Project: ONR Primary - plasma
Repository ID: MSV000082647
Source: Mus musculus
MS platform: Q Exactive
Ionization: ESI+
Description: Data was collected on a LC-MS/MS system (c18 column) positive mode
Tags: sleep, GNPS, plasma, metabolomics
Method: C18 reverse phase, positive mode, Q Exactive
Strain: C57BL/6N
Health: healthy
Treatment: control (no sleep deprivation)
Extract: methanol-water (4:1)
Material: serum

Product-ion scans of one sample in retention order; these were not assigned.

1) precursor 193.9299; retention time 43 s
58.0656 (303), 107.9598 (315), 108.9612 (81), 109.9586 (216), 111.9683 (200), 135.0440 (999), 141.9702 (125), 170.9142 (136), 188.9245 (241), 193.9299 (222)

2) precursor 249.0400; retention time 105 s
84.9598 (443), 88.0393 (154), 144.9944 (262), 163.0053 (320), 174.9005 (179), 192.9104 (264), 221.0474 (999), 224.9277 (125), 226.9226 (184), 244.0638 (280)

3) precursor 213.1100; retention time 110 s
88.0758 (94), 90.9032 (118), 131.9299 (800), 141.0004 (153), 149.9404 (999), 154.9429 (151), 172.9424 (98), 172.9556 (468), 190.9509 (92), 213.1100 (369)

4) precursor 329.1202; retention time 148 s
143.9749 (47), 155.8475 (51), 208.8829 (172), 226.8940 (91), 236.8779 (104), 254.8904 (66), 264.8730 (523), 282.8838 (209), 295.7494 (61), 329.1200 (999)

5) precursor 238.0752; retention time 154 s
59.0497 (316), 134.9034 (108), 156.0330 (89), 189.0659 (144), 197.0478 (199), 206.1176 (89), 214.9144 (83), 215.0590 (999), 233.0697 (271), 238.0748 (225)

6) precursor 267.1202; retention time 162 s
69.0451 (73), 84.0810 (70), 100.0394 (82), 134.0963 (102), 178.0851 (76), 216.8921 (119), 235.0724 (84), 244.8858 (130), 245.0315 (79), 267.1204 (999)

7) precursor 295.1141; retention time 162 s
84.9598 (102), 175.0292 (26), 195.0330 (53), 213.0435 (319), 231.0310 (55), 231.0538 (999), 249.0646 (250), 251.0926 (28), 254.0705 (229), 295.1151 (774)

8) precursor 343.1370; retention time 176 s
84.9598 (144), 92.9722 (70), 159.0655 (161), 280.9157 (69), 343.1363 (999)

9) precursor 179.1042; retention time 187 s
56.9653 (999), 97.9914 (520), 113.9637 (46), 116.0019 (169), 139.0179 (69), 140.9516 (32), 148.0395 (38), 155.9747 (80), 166.0498 (39), 179.1046 (53)

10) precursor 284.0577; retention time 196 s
72.9374 (37), 187.0054 (100), 210.0209 (18), 225.0206 (107), 243.0312 (143), 261.0417 (999), 262.0450 (48), 275.0574 (74), 279.0526 (38), 284.0575 (259)

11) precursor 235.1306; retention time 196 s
99.9872 (51), 113.9639 (300), 131.9740 (56), 170.9139 (290), 188.9243 (458), 193.9298 (999), 204.1381 (64), 211.9410 (777), 213.0114 (142), 235.1302 (979)

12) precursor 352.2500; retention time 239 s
50.9041 (50), 102.0912 (78), 168.0826 (66), 288.9293 (105), 291.3583 (70), 309.1883 (66), 334.2020 (90), 334.2395 (80), 352.2487 (999)

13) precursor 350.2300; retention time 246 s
57.0672 (21), 82.9329 (21), 136.8951 (21), 235.1283 (23), 248.0938 (25), 250.8795 (21), 290.2108 (37), 318.2059 (356), 319.2088 (33), 350.2330 (999)

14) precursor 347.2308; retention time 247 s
95.0858 (28), 97.0284 (47), 120.8636 (31), 136.0619 (999), 174.9781 (31), 325.1003 (30), 347.2314 (469)

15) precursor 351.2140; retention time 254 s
101.0598 (999), 173.9898 (29), 180.9992 (28), 193.0832 (43), 299.0256 (34), 318.2055 (39), 319.2083 (35), 332.9196 (31), 343.8326 (32), 351.2150 (506)

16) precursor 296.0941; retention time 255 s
84.9596 (293), 158.9280 (207), 186.9233 (158), 214.9182 (199), 232.9283 (787), 250.9386 (392), 255.0675 (276), 255.9431 (161), 273.0783 (999), 296.0934 (352)

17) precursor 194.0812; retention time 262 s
71.9522 (84), 72.9374 (163), 90.9477 (44), 109.9587 (44), 112.9785 (32), 113.9637 (999), 127.9793 (32), 131.9743 (305), 135.0440 (62), 154.9903 (214)

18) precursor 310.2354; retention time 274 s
81.0701 (81), 84.9599 (85), 93.0696 (57), 95.0856 (51), 105.0700 (48), 121.1021 (55), 140.0180 (50), 269.1277 (138), 293.2094 (54), 310.2350 (999)

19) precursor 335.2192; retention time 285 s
84.9600 (25), 105.0699 (471), 106.0731 (11), 243.1347 (13), 248.8527 (13), 271.1214 (23), 277.1770 (13), 317.2103 (25), 335.2219 (999)

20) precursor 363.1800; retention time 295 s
152.0568 (256), 363.1773 (999)

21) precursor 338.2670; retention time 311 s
84.9599 (72), 131.1142 (40), 161.9081 (41), 232.9282 (101), 250.9374 (54), 319.2268 (62), 338.2685 (999)

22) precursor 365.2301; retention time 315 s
81.0702 (59), 123.0804 (75), 206.9290 (61), 301.1595 (68), 319.1697 (135), 324.1759 (77), 365.2300 (999)

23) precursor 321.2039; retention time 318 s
84.9599 (27), 137.0575 (29), 207.1348 (42), 209.1526 (37), 263.1606 (47), 288.2316 (118), 289.2346 (50), 297.9149 (23), 303.2303 (35), 321.2031 (999)

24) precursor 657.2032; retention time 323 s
498.1493 (65), 557.1631 (338), 558.1658 (59), 616.1766 (999), 617.1795 (184), 657.2042 (23)

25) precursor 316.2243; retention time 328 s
81.0701 (43), 83.0858 (39), 107.0977 (30), 109.1014 (34), 135.1165 (30), 161.0620 (26), 165.8953 (25), 202.9494 (25), 246.1484 (31), 316.2252 (999)

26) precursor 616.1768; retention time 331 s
498.1493 (129), 499.1542 (18), 543.1498 (6), 557.1633 (455), 558.1657 (89), 616.1767 (999)

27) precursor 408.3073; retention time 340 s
56.9047 (54), 196.0290 (70), 280.1877 (116), 302.2603 (75), 367.1783 (310), 385.1916 (89), 408.3076 (999)

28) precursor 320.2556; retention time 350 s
71.9528 (20), 81.0700 (35), 83.9661 (18), 84.9596 (29), 95.0854 (21), 102.9153 (18), 216.8680 (19), 217.8551 (20), 232.8784 (30), 320.2564 (999)

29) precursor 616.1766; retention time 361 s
104.1069 (24), 313.2717 (23), 498.1501 (116), 499.1545 (12), 519.1567 (23), 543.1492 (11), 557.0751 (10), 557.1633 (465), 558.1665 (69), 616.1771 (999)

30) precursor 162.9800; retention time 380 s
80.9315 (173), 82.0139 (168), 100.0243 (486), 118.0349 (113), 121.9578 (999), 123.0402 (156), 139.9681 (127), 139.9818 (97), 140.0299 (67), 140.9720 (57)
